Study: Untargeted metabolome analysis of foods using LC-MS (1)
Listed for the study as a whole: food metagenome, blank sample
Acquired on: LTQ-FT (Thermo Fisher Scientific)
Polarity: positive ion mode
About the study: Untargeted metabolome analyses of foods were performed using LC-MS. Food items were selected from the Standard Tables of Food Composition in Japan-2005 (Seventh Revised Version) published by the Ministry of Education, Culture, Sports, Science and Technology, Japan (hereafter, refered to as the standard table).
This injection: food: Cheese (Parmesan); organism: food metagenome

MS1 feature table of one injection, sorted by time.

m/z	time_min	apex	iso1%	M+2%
843.093	13.32	3.1e5	-	-
247.128	13.32	2.3e5	-	-
750.201	13.32	2.2e5	-	-
1127.625	13.32	1.3e5	-	-
959.684	13.32	1.2e5	-	-
182.081	13.38	4.9e5	-	-
764.264	13.38	3.6e5	-	-
964.812	13.38	2.2e5	-	-
614.738	13.38	2.1e5	-	-
562.071	13.38	2.0e5	-	-
677.022	13.38	2.0e5	-	-
517.715	13.38	1.8e5	-	-
516.971	13.38	1.8e5	-	-
560.321	13.38	1.7e5	-	-
562.509	13.38	9.2e4	-	-
628.291	13.43	7.6e5	-	-
336.175	13.43	3.2e5	-	-
249.180	13.43	3.0e5	-	-
964.820	13.43	2.1e5	-	-
1120.614	13.43	1.2e5	-	-
563.832	13.43	9.1e4	-	-
959.674	13.53	1.3e5	-	-
261.144	13.70	3.0e5	-	-
303.055	13.70	2.7e5	-	-
454.080	13.70	1.4e5	-	-
312.191	13.70	7.6e4	-	-
539.207	13.75	5.0e5	-	-
259.092	13.75	1.7e5	-	-
705.286	13.75	6.1e4	-	-
596.174	13.79	1.6e5	-	-
576.243	13.84	1.5e5	-	-
519.209	13.89	1.4e5	-	-
540.208	13.89	1.1e5	-	-
675.750	13.89	9.1e4	-	-
561.189	13.94	8.0e5	21	-
343.197	13.94	1.2e5	-	-
578.294	13.99	2.9e5	-	-
173.128	13.99	2.7e5	-	-
967.410	13.99	1.3e5	-	-
663.360	13.99	8.5e4	-	-
610.565	13.99	7.4e4	-	-
332.180	14.05	1.3e5	-	-
263.196	14.11	4.7e5	16	-
132.102	14.11	3.3e5	-	-
641.374	14.11	2.7e5	50	-
962.232	14.11	1.3e5	-	-
747.092	14.11	1.1e5	-	-
518.835	14.11	6.1e4	-	-
336.175	14.11	4.6e4	-	-
746.154	14.16	1.9e5	-	-
505.100	14.16	1.8e5	-	-
461.136	14.22	4.1e5	-	-
483.118	14.22	3.0e5	-	-
242.063	14.22	2.9e5	-	-
724.175	14.22	1.9e5	-	-
702.190	14.22	1.3e5	-	-
335.143	14.30	3.7e4	-	-
477.106	14.33	4.3e4	-	-
518.460	14.38	4.4e4	-	-
747.083	14.49	4.8e4	-	-
323.181	14.53	4.4e4	-	-
236.050	14.63	1.8e4	-	-
150.058	14.73	5.8e4	-	-
610.565	14.73	2.7e4	-	-
1127.629	14.83	2.7e4	-	-
845.083	14.83	1.7e4	-	-
673.217	14.85	2.5e4	-	-
962.238	14.91	3.4e4	-	-
748.636	14.91	3.0e4	-	-
1124.105	14.94	2.2e4	-	-
612.646	15.03	2.4e4	-	-
747.090	15.25	2.3e4	-	-
519.210	15.29	1.8e4	-	-
1120.615	15.35	2.1e4	-	-
563.833	15.40	2.3e4	-	-
967.424	15.40	2.3e4	-	-
674.482	15.43	1.5e4	-	-
394.564	15.46	2.0e4	-	-
841.117	15.49	1.7e4	-	-
962.238	15.53	2.7e4	-	-
247.128	15.76	3.4e4	-	-
391.283	15.76	1.6e4	-	-
539.207	15.79	1.8e4	-	-
677.016	15.84	1.6e4	-	-
959.672	15.86	2.1e4	-	-
520.332	15.94	1.6e4	-	-
394.574	16.00	2.3e4	-	-
561.192	16.02	3.4e4	-	-
748.640	16.02	2.2e4	-	-
1127.638	16.02	1.9e4	-	-
967.414	16.14	2.0e4	-	-
413.265	16.21	1.6e4	-	-
614.737	16.24	2.2e4	-	-
303.005	16.30	2.7e4	-	-
561.191	16.59	3.6e4	-	-
1120.600	16.68	1.7e4	-	-
562.950	16.79	2.2e4	-	-
563.834	17.08	1.6e4	-	-
962.248	17.10	1.9e4	-	-
750.201	17.13	1.8e4	-	-
